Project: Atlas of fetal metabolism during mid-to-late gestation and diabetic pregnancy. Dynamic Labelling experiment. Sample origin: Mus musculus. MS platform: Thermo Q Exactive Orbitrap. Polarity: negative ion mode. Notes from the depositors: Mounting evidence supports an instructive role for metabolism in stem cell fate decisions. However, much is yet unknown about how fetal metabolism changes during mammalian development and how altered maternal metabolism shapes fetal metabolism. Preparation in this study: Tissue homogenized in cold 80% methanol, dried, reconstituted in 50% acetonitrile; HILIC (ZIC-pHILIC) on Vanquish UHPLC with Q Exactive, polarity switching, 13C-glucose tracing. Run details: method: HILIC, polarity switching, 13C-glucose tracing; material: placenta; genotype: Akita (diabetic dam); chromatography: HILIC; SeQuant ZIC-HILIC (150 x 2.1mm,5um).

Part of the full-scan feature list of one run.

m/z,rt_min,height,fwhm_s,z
137.0706,21.63,1.3e4,36,-
154.9707,21.74,1.1e5,287,-
488.8612,21.74,3.4e4,314,-
254.9304,21.74,2.3e4,304,-
496.8347,21.74,2.1e4,450,-
288.0694,21.74,1.8e4,265,-
117.0543,21.74,1.3e4,23,-
94.9824,21.79,2.2e4,53,-
269.2114,21.85,1.3e4,26,-
139.0386,21.85,1.2e4,20,-
294.1781,21.90,1.6e4,52,-
414.8563,21.90,1.4e4,62,-
262.1439,21.96,1.6e4,43,-
141.0543,21.96,1.6e4,23,-
125.0230,21.96,1.3e4,36,-
92.0325,21.96,1.2e4,30,-
156.9553,22.01,1.9e4,36,-
155.0811,22.01,1.4e4,65,-
269.2478,22.01,1.3e4,46,-
158.0709,22.07,1.6e4,62,-
231.0874,22.07,1.6e4,115,-
176.0645,22.07,1.3e4,46,-
142.0859,22.07,1.2e4,23,-
221.1536,22.07,1.2e4,23,-
94.0075,22.12,2.9e4,216,-
114.9501,22.12,1.4e4,72,-
164.0644,22.12,1.2e4,36,-
294.9106,22.18,6.7e4,466,-
276.9001,22.18,5.1e4,412,-
194.9633,22.18,1.9e4,314,-
174.0407,22.18,1.7e4,43,-
171.0398,22.18,1.5e4,75,-
125.0706,22.18,1.4e4,30,-
186.0659,22.18,1.2e4,26,-
376.8589,22.23,1.0e5,510,-
520.8070,22.23,1.8e4,23,-
112.9978,22.23,1.4e4,29,-
153.0403,22.29,1.5e4,36,-
234.9562,22.29,1.3e4,26,-
316.8922,22.34,6.4e4,39,-
